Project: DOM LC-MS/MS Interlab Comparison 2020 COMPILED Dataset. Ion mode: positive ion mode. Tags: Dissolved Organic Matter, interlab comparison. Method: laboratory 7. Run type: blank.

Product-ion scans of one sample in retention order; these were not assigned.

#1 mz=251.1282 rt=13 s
191.0697[100%]
191.1063[93%]
233.1162[83%]
227.9251[72%]
95.0860[68%]
145.1012[66%]
163.0756[65%]
232.9271[62%]
205.1224[61%]
163.1120[58%]
107.0860[57%]
177.0902[57%]
173.0966[56%]
121.1016[55%]
84.9603[52%]
212.9225[51%]
205.0861[49%]
119.0859[49%]
149.0965[48%]
135.0807[48%]
219.1017[48%]
81.0704[44%]

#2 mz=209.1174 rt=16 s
209.1159[100%]
149.0963[72%]
121.1015[61%]
107.0859[59%]
149.0602[54%]
135.0807[53%]
93.0704[53%]
163.1120[48%]
121.0651[44%]
191.1065[43%]
135.1172[37%]
95.0860[37%]
163.0756[36%]
81.0704[34%]
167.0701[31%]
191.1433[28%]
149.1329[24%]
109.1015[24%]
139.0756[23%]
79.0549[23%]
167.1063[22%]
191.0695[22%]

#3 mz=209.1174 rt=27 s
209.1156[100%]
149.0963[86%]
149.0601[73%]
107.0859[70%]
135.0806[65%]
93.0704[64%]
121.1016[63%]
163.1119[58%]
191.1068[57%]
121.0651[55%]
163.0755[50%]
135.1171[44%]
95.0860[43%]
81.0705[37%]
167.0705[36%]
191.0703[33%]
109.0653[31%]
149.1326[28%]
191.1430[28%]
125.0598[28%]
69.0705[27%]
95.0496[27%]

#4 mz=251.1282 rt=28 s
251.1247[100%]
191.1065[38%]
191.0692[35%]
121.1018[31%]
205.1230[31%]
233.1161[30%]
163.0755[27%]
232.9268[26%]
109.1016[26%]
177.0912[25%]
149.0961[24%]
107.0859[22%]
145.1011[22%]
95.0859[22%]
163.1115[22%]
84.9603[21%]
59.0499[19%]
135.1168[19%]
98.9847[19%]
205.0860[19%]
69.0705[18%]
219.1017[18%]

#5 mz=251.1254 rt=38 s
80.9484[100%]
82.9454[18%]
124.8975[10%]
251.1260[10%]
90.9771[4%]

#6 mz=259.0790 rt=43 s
259.0781[100%]
149.0126[10%]
163.1479[10%]
167.0235[10%]
223.0480[9%]
149.1324[9%]
81.0703[9%]
244.1048[8%]
199.1112[7%]
107.0860[7%]
181.1587[7%]
83.0859[7%]
95.0858[7%]
199.0749[6%]
80.9482[6%]
213.0892[6%]
185.0954[6%]
173.1318[6%]
241.1223[6%]
184.9883[6%]
213.1274[6%]
245.1742[5%]

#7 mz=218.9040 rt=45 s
190.9534[100%]
195.8883[42%]
172.9426[32%]
213.8987[23%]
213.9689[18%]
208.9642[16%]
136.8509[14%]
213.9857[8%]
56.9655[8%]
145.1012[8%]
173.0964[8%]
159.0804[8%]
195.9587[7%]
195.9735[7%]
201.0911[6%]
84.9601[6%]
177.0907[6%]
131.0856[5%]
154.9314[5%]
159.1169[5%]
191.1066[5%]
173.1328[4%]

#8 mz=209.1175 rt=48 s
149.0964[100%]
209.1152[91%]
135.0807[75%]
149.0600[71%]
121.1013[67%]
191.1065[59%]
93.0704[58%]
107.0859[57%]
121.0650[56%]
163.1121[51%]
135.1168[44%]
163.0755[43%]
95.0860[40%]
167.0701[36%]
145.1013[34%]
81.0705[33%]
149.1323[33%]
111.0445[32%]
109.0651[31%]
69.0705[31%]
97.0652[29%]
191.0704[29%]

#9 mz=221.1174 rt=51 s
221.1156[100%]
161.0962[61%]
175.1118[51%]
133.1014[46%]
147.0804[33%]
161.0599[33%]
203.1069[32%]
90.9772[31%]
175.0756[31%]
119.0861[30%]
203.0698[26%]
147.1172[24%]
105.0704[23%]
179.1067[23%]
84.9602[21%]
133.0647[21%]
81.0705[20%]
95.0860[19%]
161.1322[19%]
175.1486[19%]
123.0808[18%]
151.0755[17%]

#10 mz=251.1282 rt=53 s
251.1251[100%]
191.1068[51%]
191.0696[37%]
121.1015[33%]
149.0967[31%]
98.9846[30%]
205.1219[30%]
233.1170[28%]
163.0755[27%]
59.0499[27%]
145.1010[26%]
232.9265[26%]
95.0859[26%]
107.0858[25%]
81.0705[23%]
163.1118[22%]
135.0806[22%]
177.0915[22%]
93.0704[22%]
57.0707[21%]
84.9603[20%]
119.0859[20%]

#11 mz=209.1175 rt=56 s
209.1158[100%]
149.0964[74%]
121.0651[64%]
149.0600[62%]
107.0859[60%]
121.1015[58%]
135.0805[54%]
93.0704[52%]
191.1064[47%]
135.1170[44%]
163.1119[44%]
163.0753[42%]
95.0860[40%]
81.0704[35%]
149.1326[34%]
69.0706[32%]
185.9693[31%]
109.1016[28%]
191.0701[27%]
109.0652[27%]
95.0496[26%]
131.0856[26%]

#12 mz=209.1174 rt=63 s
209.1157[100%]
149.0963[81%]
149.0598[77%]
107.0860[73%]
93.0703[65%]
121.1014[63%]
135.0807[54%]
163.1119[53%]
121.0651[50%]
191.1068[48%]
163.0755[43%]
135.1171[43%]
81.0706[41%]
191.0701[36%]
95.0859[35%]
167.0701[34%]
123.0809[30%]
149.1326[30%]
131.0858[30%]
145.1014[29%]
139.0752[29%]
185.9703[28%]

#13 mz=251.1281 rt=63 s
251.1249[100%]
191.1064[51%]
95.0858[36%]
191.0709[33%]
205.1224[32%]
163.0754[32%]
233.1168[32%]
121.1015[31%]
59.0499[31%]
81.0705[31%]
98.9847[28%]
93.0703[27%]
177.0911[26%]
135.0807[25%]
109.1016[25%]
232.9278[25%]
149.0961[24%]
163.1119[24%]
84.9603[23%]
123.0808[22%]
145.1013[22%]
133.1013[21%]

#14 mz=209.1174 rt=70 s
209.1154[100%]
149.0962[79%]
121.1014[64%]
149.0599[59%]
163.1120[58%]
135.0807[55%]
93.0703[54%]
107.0858[54%]
121.0652[46%]
191.1073[45%]
163.0755[44%]
81.0706[35%]
95.0860[32%]
135.1170[32%]
109.0651[30%]
167.0702[29%]
109.1015[29%]
131.0856[28%]
145.1015[28%]
191.0699[26%]
185.9702[26%]
149.1326[25%]

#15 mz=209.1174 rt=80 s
209.1156[100%]
149.0963[77%]
149.0599[74%]
107.0860[61%]
93.0704[58%]
135.0807[57%]
163.0754[55%]
121.1015[55%]
121.0651[52%]
191.1066[50%]
135.1169[47%]
163.1118[46%]
95.0861[44%]
185.9692[38%]
191.0702[36%]
81.0705[36%]
109.1015[33%]
97.0653[32%]
95.0497[29%]
181.0859[28%]
167.1066[28%]
191.1432[28%]

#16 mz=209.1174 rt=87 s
209.1158[100%]
107.0859[85%]
149.0962[78%]
149.0599[76%]
135.0808[66%]
93.0703[59%]
121.1014[56%]
163.0753[55%]
191.1066[54%]
121.0651[53%]
163.1117[52%]
135.1170[47%]
167.0702[40%]
95.0859[39%]
185.9690[36%]
69.0706[32%]
109.1012[31%]
125.0602[31%]
145.1015[30%]
81.0705[29%]
181.0859[29%]
109.0655[28%]

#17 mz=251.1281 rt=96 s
251.1257[100%]
191.0699[52%]
191.1067[47%]
59.0500[38%]
95.0862[38%]
163.0753[35%]
107.0861[33%]
177.0911[33%]
233.1171[33%]
121.1016[32%]
232.9284[31%]
81.0704[28%]
163.1118[27%]
145.1011[26%]
135.0805[24%]
119.0856[24%]
205.1222[24%]
57.0706[24%]
93.0703[23%]
109.1012[21%]
149.0957[20%]
69.0705[20%]

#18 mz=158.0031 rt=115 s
125.0027[100%]
97.0081[29%]
106.9923[13%]
129.9792[6%]
111.9687[4%]

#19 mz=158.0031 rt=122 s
125.0028[100%]
97.0081[27%]
106.9923[13%]
129.9791[5%]

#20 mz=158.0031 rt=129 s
125.0028[100%]
97.0081[27%]
106.9923[12%]
129.9791[4%]

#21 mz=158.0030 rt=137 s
125.0027[100%]
97.0080[28%]
106.9923[12%]

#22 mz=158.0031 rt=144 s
125.0027[100%]
97.0080[27%]
106.9923[12%]

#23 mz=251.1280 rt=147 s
251.1251[100%]
191.1065[45%]
81.0704[32%]
191.0703[29%]
205.1218[28%]
95.0860[28%]
163.0757[26%]
135.0804[24%]
59.0499[24%]
145.1010[24%]
109.1015[23%]
98.9846[23%]
149.0959[22%]
177.0911[21%]
121.1014[20%]
163.1120[19%]
93.0703[19%]
233.1172[19%]
232.9277[17%]
119.0860[17%]
107.0858[17%]
133.1015[17%]

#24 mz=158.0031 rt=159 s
125.0027[100%]
97.0080[27%]
106.9923[13%]

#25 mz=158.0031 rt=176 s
125.0028[100%]
97.0081[27%]
106.9923[13%]
148.0186[4%]

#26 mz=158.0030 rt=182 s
125.0028[100%]
97.0081[28%]
106.9923[12%]
148.0187[4%]

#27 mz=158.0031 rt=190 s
125.0028[100%]
97.0081[27%]
106.9924[12%]

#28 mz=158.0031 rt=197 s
125.0028[100%]
97.0081[27%]
106.9924[13%]
148.0187[4%]

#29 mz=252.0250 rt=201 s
229.0090[100%]
105.0340[20%]
246.9264[10%]
185.0187[9%]
122.0195[9%]
84.9604[8%]
228.9144[7%]
228.9629[7%]
175.0346[7%]
210.9518[6%]
252.0252[6%]
200.9186[5%]
218.9299[5%]

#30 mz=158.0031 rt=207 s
125.0028[100%]
97.0081[26%]
106.9923[13%]
148.0186[5%]

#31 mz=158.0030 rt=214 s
125.0028[100%]
97.0081[27%]
106.9924[13%]
148.0187[5%]

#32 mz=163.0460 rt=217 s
140.0299[100%]
163.0465[57%]
139.9823[29%]
116.9664[12%]
105.0339[7%]
138.0344[6%]
135.0807[5%]
107.0860[4%]
122.0194[4%]

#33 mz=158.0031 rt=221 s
125.0027[100%]
97.0080[26%]
106.9923[13%]
148.0186[5%]

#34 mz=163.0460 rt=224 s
140.0300[100%]
163.0465[53%]
139.9824[27%]
116.9665[12%]
105.0339[7%]
138.0344[6%]
135.0807[5%]
107.0859[5%]
122.0193[5%]

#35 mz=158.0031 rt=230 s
125.0028[100%]
97.0081[29%]
106.9923[12%]
148.0186[5%]

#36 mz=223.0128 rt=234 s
199.9968[100%]
176.9807[56%]
194.9914[37%]
163.0754[7%]
205.1220[6%]
135.0808[5%]
163.1123[5%]
107.0859[5%]
177.0914[4%]
149.0602[4%]

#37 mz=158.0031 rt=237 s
125.0027[100%]
97.0080[26%]
106.9923[12%]
148.0186[6%]

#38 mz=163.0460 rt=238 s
140.0299[100%]
163.0464[59%]
139.9823[26%]
116.9665[10%]
138.0344[6%]
105.0339[6%]
122.0192[5%]
135.0807[4%]
107.0859[4%]

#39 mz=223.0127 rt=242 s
199.9967[100%]
176.9807[58%]
194.9913[31%]
163.0756[7%]
135.0804[5%]
177.0907[5%]
107.0859[5%]
149.0599[5%]
149.0959[5%]
205.1223[4%]
163.1119[4%]

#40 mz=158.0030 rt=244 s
125.0028[100%]
97.0081[27%]
106.9923[13%]
148.0186[6%]

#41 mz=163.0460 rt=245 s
140.0299[100%]
163.0464[61%]
139.9823[24%]
116.9665[10%]
105.0339[6%]
138.0344[5%]
122.0192[5%]
135.0807[4%]

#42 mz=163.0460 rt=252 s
140.0299[100%]
163.0463[61%]
139.9823[25%]
116.9665[10%]
138.0343[6%]
105.0339[5%]
122.0193[5%]
135.0807[4%]

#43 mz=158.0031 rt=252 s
125.0027[100%]
97.0080[26%]
106.9923[13%]
148.0186[7%]

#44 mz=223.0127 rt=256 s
199.9967[100%]
176.9807[55%]
194.9914[38%]
163.0754[8%]
163.1115[6%]
135.0807[5%]
149.0965[5%]
205.1221[5%]
93.0702[5%]
149.0600[5%]
177.0914[4%]

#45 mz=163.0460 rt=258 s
140.0299[100%]
163.0463[59%]
139.9823[23%]
116.9665[8%]
138.0343[6%]
122.0193[5%]
105.0338[5%]

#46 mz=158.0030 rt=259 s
125.0028[100%]
97.0081[26%]
106.9923[12%]
148.0187[7%]

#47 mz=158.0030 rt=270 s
125.0028[100%]
97.0081[26%]
106.9923[12%]
148.0186[7%]

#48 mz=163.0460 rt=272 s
140.0299[100%]
163.0462[61%]
139.9823[20%]
116.9665[8%]
138.0344[6%]
122.0192[4%]
105.0339[4%]

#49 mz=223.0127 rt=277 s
199.9967[100%]
176.9808[58%]
194.9913[34%]
163.0753[6%]
135.0803[6%]
121.1015[5%]
163.1120[5%]
149.0961[5%]
205.1219[4%]
177.0909[4%]
149.0601[4%]

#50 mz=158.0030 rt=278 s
125.0028[100%]
97.0081[27%]
106.9923[14%]
148.0187[7%]

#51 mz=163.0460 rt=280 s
140.0299[100%]
163.0462[62%]
139.9823[19%]
116.9665[8%]
138.0343[6%]
122.0193[5%]
105.0338[4%]

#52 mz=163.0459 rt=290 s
140.0299[100%]
163.0465[60%]
139.9823[19%]
116.9665[7%]
138.0343[6%]
122.0192[4%]

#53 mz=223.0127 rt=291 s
199.9967[100%]
176.9807[60%]
194.9913[33%]
163.0753[6%]
107.0861[5%]
163.1114[5%]
205.1223[5%]
135.0804[5%]
149.0598[5%]
149.0958[4%]

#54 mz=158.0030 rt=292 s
125.0027[100%]
97.0080[26%]
106.9923[13%]
148.0186[8%]

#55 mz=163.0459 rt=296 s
140.0299[100%]
163.0462[62%]
139.9823[20%]
116.9665[8%]
138.0343[6%]
122.0193[5%]
105.0339[4%]

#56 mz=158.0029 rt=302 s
125.0027[100%]
97.0080[27%]
106.9923[14%]
148.0186[8%]

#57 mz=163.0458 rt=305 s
140.0298[100%]
163.0461[64%]
139.9823[18%]
116.9664[7%]
138.0343[6%]
122.0193[5%]

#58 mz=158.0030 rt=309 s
125.0027[100%]
97.0080[26%]
106.9923[13%]
148.0185[8%]

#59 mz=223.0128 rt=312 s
199.9967[100%]
176.9807[57%]
194.9913[33%]
163.0753[6%]
135.0810[6%]
149.0602[4%]

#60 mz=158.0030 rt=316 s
125.0028[100%]
97.0081[26%]
106.9923[13%]
148.0186[8%]
